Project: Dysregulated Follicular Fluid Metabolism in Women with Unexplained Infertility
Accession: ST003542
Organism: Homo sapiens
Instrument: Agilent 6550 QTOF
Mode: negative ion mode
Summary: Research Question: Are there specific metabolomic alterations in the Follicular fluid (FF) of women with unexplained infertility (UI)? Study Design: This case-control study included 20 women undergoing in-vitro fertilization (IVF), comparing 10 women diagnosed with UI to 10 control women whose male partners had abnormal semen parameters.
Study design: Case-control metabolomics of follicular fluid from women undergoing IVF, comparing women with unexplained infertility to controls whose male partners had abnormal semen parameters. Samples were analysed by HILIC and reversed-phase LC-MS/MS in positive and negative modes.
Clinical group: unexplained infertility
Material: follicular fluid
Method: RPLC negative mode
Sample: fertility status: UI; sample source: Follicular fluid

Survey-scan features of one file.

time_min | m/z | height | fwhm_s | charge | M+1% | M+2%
22.01 | 187.8686 | 4.3e2 | 20 | - | - | -
22.01 | 206.8190 | 3.2e2 | 19 | - | - | -
22.03 | 132.8814 | 3.1e3 | 216 | - | - | -
22.03 | 258.7591 | 5.8e2 | 27 | - | - | -
22.03 | 280.9803 | 5.2e2 | 18 | - | - | -
22.03 | 278.9851 | 3.4e2 | 8 | - | - | -
22.03 | 212.9912 | 3.0e2 | 8 | - | - | -
22.03 | 257.9196 | 3.0e2 | 5 | - | - | -
22.05 | 178.9891 | 6.4e2 | 13 | - | - | -
22.05 | 137.0208 | 4.5e2 | 15 | - | - | -
22.05 | 322.7348 | 3.7e2 | 13 | - | - | -
22.08 | 154.9500 | 1.2e3 | 15 | - | - | -
22.10 | 291.0010 | 4.1e2 | 8 | - | - | -
22.12 | 214.9897 | 5.3e2 | 9 | - | - | -
22.12 | 168.9874 | 5.0e2 | 7 | - | - | -
22.12 | 278.9358 | 4.8e2 | 18 | - | - | -
22.12 | 300.9907 | 4.4e2 | 21 | - | - | -
22.12 | 158.9756 | 4.1e2 | 8 | - | - | -
22.12 | 407.8968 | 3.2e2 | 26 | - | - | -
22.13 | 126.9003 | 4.5e2 | 14 | - | - | -
22.15 | 148.9457 | 5.5e2 | 56 | - | - | -
22.15 | 264.9866 | 5.4e2 | 27 | - | - | -
22.15 | 262.9889 | 4.8e2 | 42 | - | - | -
22.17 | 141.8664 | 7.4e2 | 26 | - | - | -
22.17 | 202.9127 | 4.4e2 | 37 | - | - | -
22.17 | 121.0261 | 4.1e2 | 25 | - | - | -
22.18 | 155.9061 | 7.4e2 | 36 | - | - | -
22.18 | 214.9172 | 4.9e2 | 10 | - | - | -
22.18 | 166.9889 | 4.3e2 | 25 | - | - | -
22.18 | 181.8339 | 3.1e2 | 15 | - | - | -
22.18 | 296.9912 | 2.9e2 | 9 | - | - | -
22.20 | 152.9753 | 8.3e2 | 49 | - | - | -
22.20 | 171.0157 | 5.1e2 | 16 | - | - | -
22.20 | 202.7983 | 5.1e2 | 26 | - | - | -
22.20 | 261.8091 | 4.7e2 | 55 | - | - | -
22.20 | 276.9876 | 3.1e2 | 8 | - | - | -
22.22 | 190.8845 | 5.0e2 | 11 | - | - | -
22.22 | 246.9951 | 5.0e2 | 17 | - | - | -
22.22 | 236.9908 | 4.8e2 | 22 | - | - | -
22.22 | 286.9859 | 3.5e2 | 20 | - | - | -
22.22 | 196.9412 | 3.3e2 | 11 | - | - | -
22.25 | 266.7919 | 7.1e2 | 24 | - | - | -
22.25 | 220.9800 | 6.8e2 | 13 | - | - | -
22.25 | 286.8729 | 5.6e2 | 11 | - | - | -
22.25 | 258.9966 | 5.0e2 | 7 | - | - | -
22.25 | 186.8673 | 4.2e2 | 10 | - | - | -
22.25 | 144.9876 | 3.9e2 | 10 | - | - | -
22.29 | 130.9217 | 6.3e2 | 5 | - | - | -
22.29 | 228.9857 | 6.2e2 | 13 | - | - | -
22.29 | 112.9023 | 6.2e2 | 44 | - | - | -
22.29 | 194.9855 | 4.6e2 | 12 | - | - | -
22.29 | 146.9843 | 4.4e2 | 7 | - | - | -
22.29 | 200.9499 | 3.6e2 | 12 | - | - | -
22.30 | 154.9444 | 1.5e3 | 23 | - | - | -
22.30 | 160.9131 | 7.2e2 | 8 | - | - | -
22.30 | 209.8294 | 4.2e2 | 17 | - | - | -
22.30 | 318.9801 | 4.0e2 | 10 | - | - | -
22.30 | 110.9221 | 3.5e2 | 19 | - | - | -
22.30 | 258.9727 | 3.1e2 | 8 | - | - | -
22.32 | 254.9344 | 9.5e2 | 55 | - | - | -
22.32 | 264.7764 | 9.1e2 | 76 | - | - | -
22.32 | 258.7593 | 6.1e2 | 27 | - | - | -
22.32 | 170.8793 | 5.1e2 | 13 | - | - | -
22.32 | 292.9799 | 4.3e2 | 11 | - | - | -
22.32 | 212.8908 | 4.0e2 | 16 | - | - | -
22.32 | 320.7360 | 3.9e2 | 17 | - | - | -
22.32 | 356.9904 | 3.2e2 | 9 | - | - | -
22.34 | 194.9246 | 6.1e2 | 27 | - | - | -
22.34 | 270.9784 | 4.1e2 | 10 | - | - | -
22.35 | 205.8342 | 1.2e3 | 92 | - | - | -
22.35 | 230.9812 | 7.6e2 | 21 | - | - | -
22.35 | 263.8470 | 6.0e2 | 35 | - | - | -
22.35 | 176.9117 | 5.9e2 | 14 | - | - | -
22.37 | 218.9833 | 6.0e2 | 24 | - | - | -
22.37 | 168.9863 | 4.6e2 | 6 | - | - | -
22.37 | 191.8126 | 4.5e2 | 21 | - | - | -
22.37 | 235.9281 | 4.5e2 | 12 | - | - | -
22.39 | 176.8303 | 5.3e2 | 9 | - | - | -
22.39 | 126.8986 | 4.6e2 | 9 | - | - | -
22.39 | 316.9981 | 4.1e2 | 10 | - | - | -
22.40 | 232.9253 | 1.1e3 | 23 | - | - | -
22.40 | 218.9245 | 1.0e3 | 30 | - | - | -
22.40 | 135.8918 | 5.7e2 | 55 | - | - | -
22.40 | 256.9818 | 4.6e2 | 8 | - | - | -
22.40 | 182.9843 | 3.6e2 | 15 | - | - | -
22.40 | 146.0213 | 3.3e2 | 12 | - | - | -
22.42 | 331.9137 | 6.9e2 | 105 | - | - | -
22.42 | 194.9844 | 4.5e2 | 17 | - | - | -
22.42 | 229.8687 | 3.7e2 | 18 | - | - | -
22.44 | 216.9887 | 6.7e2 | 9 | - | - | -
22.44 | 278.9365 | 5.4e2 | 9 | - | - | -
22.44 | 171.0159 | 4.9e2 | 15 | - | - | -
22.44 | 238.8884 | 4.5e2 | 27 | - | - | -
22.44 | 351.0020 | 2.8e2 | 9 | - | - | -
22.47 | 265.8451 | 5.6e2 | 47 | - | - | -
22.47 | 258.9943 | 5.0e2 | 8 | - | - | -
22.47 | 128.9958 | 4.3e2 | 7 | - | - | -
22.49 | 177.8396 | 6.5e2 | 54 | - | - | -
22.49 | 300.9858 | 4.8e2 | 10 | - | - | -
22.49 | 142.9901 | 4.7e2 | 8 | - | - | -
22.49 | 288.8696 | 4.1e2 | 13 | - | - | -
22.49 | 212.9651 | 3.9e2 | 23 | - | - | -
22.49 | 408.8950 | 3.8e2 | 19 | - | - | -
22.49 | 103.9162 | 3.1e2 | 9 | - | - | -
22.49 | 207.0026 | 3.0e2 | 7 | - | - | -
22.50 | 252.9375 | 9.9e2 | 34 | - | - | -
22.50 | 266.9851 | 5.0e2 | 11 | - | - | -
22.50 | 166.9896 | 4.7e2 | 13 | - | - | -
22.50 | 170.8805 | 4.3e2 | 9 | - | - | -
22.50 | 248.9191 | 4.3e2 | 14 | - | - | -
22.50 | 182.8570 | 3.5e2 | 11 | - | - | -
22.52 | 190.8881 | 5.4e2 | 6 | - | - | -
22.52 | 200.9522 | 4.6e2 | 4 | - | - | -
22.52 | 187.8676 | 4.1e2 | 14 | - | - | -
22.52 | 214.8533 | 3.7e2 | 13 | - | - | -
22.52 | 294.9944 | 3.0e2 | 8 | - | - | -
22.52 | 366.9963 | 2.8e2 | 7 | - | - | -
22.54 | 162.9961 | 8.7e2 | 19 | - | - | -
22.54 | 220.9802 | 6.7e2 | 16 | - | - | -
22.54 | 115.9172 | 6.2e2 | 40 | - | - | -
22.54 | 144.9435 | 5.2e2 | 19 | - | - | -
22.54 | 226.9884 | 4.8e2 | 12 | - | - | -
22.54 | 372.9261 | 4.7e2 | 21 | - | - | -
22.54 | 212.8912 | 4.4e2 | 9 | - | - | -
22.54 | 260.7582 | 4.3e2 | 6 | - | - | -
22.54 | 214.9179 | 3.7e2 | 10 | - | - | -
22.55 | 176.8332 | 7.6e2 | 25 | - | - | -
22.55 | 185.8717 | 7.0e2 | 26 | - | - | -
22.55 | 134.9139 | 6.7e2 | 12 | - | - | -
22.55 | 257.9201 | 4.0e2 | 14 | - | - | -
22.55 | 206.8172 | 3.9e2 | 13 | - | - | -
22.57 | 180.9841 | 1.0e3 | 16 | - | - | -
22.57 | 186.9900 | 3.9e2 | 10 | - | - | -
22.59 | 244.9793 | 5.1e2 | 32 | - | - | -
22.59 | 286.9881 | 4.7e2 | 15 | - | - | -
22.59 | 276.9875 | 4.3e2 | 29 | - | - | -
22.59 | 268.9917 | 3.7e2 | 9 | - | - | -
22.59 | 317.8256 | 3.0e2 | 8 | - | - | -
22.60 | 302.9869 | 6.0e2 | 10 | - | - | -
22.60 | 232.9800 | 5.9e2 | 17 | - | - | -
22.62 | 348.8823 | 7.9e2 | 69 | - | - | -
22.62 | 143.8638 | 6.3e2 | 5 | - | - | -
22.62 | 110.9221 | 4.3e2 | 8 | - | - | -
22.64 | 230.9002 | 4.2e2 | 14 | - | - | -
22.67 | 196.9799 | 4.3e2 | 16 | - | - | -
22.67 | 271.0168 | 3.9e2 | 8 | - | - | -
22.67 | 214.8491 | 3.5e2 | 7 | - | - | -
22.67 | 407.8958 | 3.3e2 | 6 | - | - | -
22.69 | 170.9853 | 5.6e2 | 17 | - | - | -
22.69 | 178.9889 | 5.5e2 | 14 | - | - | -
22.69 | 236.9916 | 5.4e2 | 15 | - | - | -
22.69 | 176.9141 | 5.3e2 | 14 | - | - | -
22.69 | 312.9038 | 5.2e2 | 38 | - | - | -
22.69 | 200.9480 | 4.7e2 | 9 | - | - | -
22.69 | 168.9857 | 4.5e2 | 6 | - | - | -
22.71 | 165.8341 | 6.8e2 | 30 | - | - | -
22.71 | 314.9834 | 5.2e2 | 9 | - | - | -
22.71 | 128.9926 | 4.7e2 | 15 | - | - | -
22.71 | 218.9794 | 3.8e2 | 8 | - | - | -
22.72 | 202.8245 | 5.1e2 | 41 | - | - | -
22.72 | 228.9853 | 4.8e2 | 17 | - | - | -
22.72 | 185.8701 | 4.0e2 | 5 | - | - | -
22.72 | 208.8404 | 3.8e2 | 19 | - | - | -
22.74 | 140.9513 | 4.1e2 | 7 | - | - | -
22.76 | 141.8652 | 7.4e2 | 12 | - | - | -
22.76 | 146.9837 | 4.1e2 | 16 | - | - | -
22.76 | 258.9973 | 3.9e2 | 7 | - | - | -
22.76 | 316.9809 | 3.8e2 | 10 | - | - | -
22.76 | 246.9791 | 3.4e2 | 10 | - | - | -
22.77 | 154.9482 | 1.2e3 | 10 | - | - | -
22.77 | 272.8986 | 5.3e2 | 18 | - | - | -
22.77 | 280.9778 | 5.2e2 | 4 | - | - | -
22.77 | 262.9867 | 4.8e2 | 6 | - | - | -
22.77 | 300.9904 | 3.6e2 | 9 | - | - | -
22.77 | 336.9887 | 3.1e2 | 9 | - | - | -
22.79 | 270.7923 | 7.4e2 | 40 | - | - | -
22.81 | 152.9918 | 3.4e2 | 13 | - | - | -
22.82 | 180.9696 | 9.4e2 | 20 | - | - | -
22.82 | 202.7975 | 4.8e2 | 16 | - | - | -
22.82 | 248.9884 | 4.3e2 | 12 | - | - | -
22.82 | 258.7572 | 4.1e2 | 9 | - | - | -
22.82 | 137.0212 | 3.9e2 | 20 | - | - | -
22.82 | 144.9879 | 3.5e2 | 21 | - | - | -
22.82 | 178.8322 | 3.1e2 | 11 | - | - | -
22.84 | 158.9455 | 7.6e2 | 7 | - | - | -
22.84 | 152.8784 | 6.6e2 | 23 | - | - | -
22.84 | 224.9878 | 4.4e2 | 9 | - | - | -
22.84 | 200.9520 | 4.1e2 | 7 | - | - | -
22.87 | 190.8852 | 5.9e2 | 17 | - | - | -
22.87 | 186.9944 | 5.4e2 | 9 | - | - | -
22.87 | 252.8961 | 5.0e2 | 11 | - | - | -
22.87 | 232.9847 | 4.3e2 | 12 | - | - | -
22.87 | 202.8259 | 4.3e2 | 8 | - | - | -
22.89 | 202.9912 | 4.0e2 | 7 | - | - | -
22.91 | 356.9861 | 3.4e2 | 5 | - | - | -
22.91 | 114.9298 | 3.0e2 | 9 | - | - | -
22.92 | 266.7915 | 6.7e2 | 6 | - | - | -
